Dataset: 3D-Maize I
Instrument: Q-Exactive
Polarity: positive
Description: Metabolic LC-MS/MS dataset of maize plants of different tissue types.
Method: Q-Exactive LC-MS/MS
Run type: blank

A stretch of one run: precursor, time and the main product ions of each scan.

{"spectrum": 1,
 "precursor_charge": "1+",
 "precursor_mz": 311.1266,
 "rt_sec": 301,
 "peak_list": [[81.0712, 109], [85.0660, 63], [93.0708, 32], [95.0868, 94], [97.1022, 32], [107.0869, 36], [109.1026, 72], [121.1024, 29], [123.1181, 38], [127.1118, 481], [135.1179, 35], [142.9386, 877], [146.9981, 40], [149.0250, 95], [155.1431, 283], [158.1918, 30], [186.2242, 70], [268.2632, 132], [277.2173, 56], [293.2154, 80], [295.1742, 93], [311.1259, 999]]}

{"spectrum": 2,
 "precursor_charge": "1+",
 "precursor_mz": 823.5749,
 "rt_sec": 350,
 "peak_list": [[89.0602, 10], [184.0734, 38], [700.5697, 7], [823.5750, 999]]}

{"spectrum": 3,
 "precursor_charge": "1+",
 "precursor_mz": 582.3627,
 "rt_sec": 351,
 "peak_list": [[85.1017, 23], [89.0602, 142], [133.0859, 89], [177.1120, 29], [283.2628, 92], [327.2016, 20], [457.2884, 38], [457.3497, 999], [458.3530, 319], [459.3560, 42], [501.3757, 130], [502.3790, 137], [503.3819, 30]]}

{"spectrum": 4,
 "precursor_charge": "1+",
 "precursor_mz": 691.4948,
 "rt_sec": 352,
 "peak_list": [[81.0712, 6], [85.1024, 6], [89.0602, 33], [95.0870, 6], [109.1027, 5], [133.0860, 26], [177.1144, 9], [523.4189, 10], [567.4468, 7], [568.4780, 68], [571.4174, 24], [572.4199, 11], [575.5040, 9], [576.5054, 10], [577.5201, 6], [612.5038, 23], [613.5074, 8], [691.4935, 999]]}

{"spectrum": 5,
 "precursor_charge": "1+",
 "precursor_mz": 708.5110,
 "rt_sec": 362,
 "peak_list": [[327.0778, 129], [328.0810, 27], [383.1404, 334], [384.1440, 98], [439.2031, 629], [440.2065, 211], [441.2103, 31], [495.2657, 999], [496.2690, 414], [497.2718, 52], [551.3282, 482], [552.3317, 225], [553.3340, 29], [607.3909, 469], [608.3942, 255], [609.3972, 46], [663.4532, 375], [664.4567, 216], [665.4610, 46]]}

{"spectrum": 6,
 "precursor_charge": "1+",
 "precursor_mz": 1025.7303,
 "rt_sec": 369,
 "peak_list": [[97.1198, 19], [145.0553, 19], [283.2655, 42], [311.2986, 29], [379.2503, 28], [400.0654, 23], [471.3708, 39], [497.2901, 95], [510.0951, 22], [810.1361, 27], [944.9828, 28], [1025.7299, 999]]}

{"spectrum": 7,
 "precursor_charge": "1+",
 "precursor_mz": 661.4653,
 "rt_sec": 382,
 "peak_list": [[81.0708, 37], [83.0868, 25], [85.1022, 28], [87.0452, 33], [89.0610, 40], [95.0867, 43], [109.1026, 126], [133.0874, 26], [195.1010, 38], [309.2827, 47], [327.0811, 78], [345.1649, 51], [383.1484, 124], [405.2310, 102], [439.2025, 322], [489.3537, 205], [490.3661, 51], [495.1966, 41], [495.2653, 664], [551.3279, 949], [607.3906, 615], [661.4631, 999]]}

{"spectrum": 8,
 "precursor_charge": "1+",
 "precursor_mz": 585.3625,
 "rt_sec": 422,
 "peak_list": [[263.2022, 28], [281.2522, 29], [295.1750, 43], [312.1787, 63], [313.1287, 29], [313.1804, 999], [314.1839, 192], [315.1848, 35], [345.0954, 28], [345.1134, 40], [345.1528, 883], [346.1552, 165], [347.1586, 54]]}

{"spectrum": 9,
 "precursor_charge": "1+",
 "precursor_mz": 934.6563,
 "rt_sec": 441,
 "peak_list": [[104.9936, 24], [440.8583, 20], [500.3240, 21], [605.1532, 21], [731.4723, 30], [866.6677, 999], [867.6709, 698], [868.6790, 117]]}

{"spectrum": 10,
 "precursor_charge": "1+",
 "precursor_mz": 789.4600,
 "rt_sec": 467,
 "peak_list": [[86.0970, 123], [125.0000, 48], [146.9817, 48], [176.9926, 26], [184.0733, 999], [185.0770, 85], [186.0777, 29], [198.9742, 492], [199.9778, 21], [216.9848, 24], [226.9515, 20], [789.4634, 153]]}
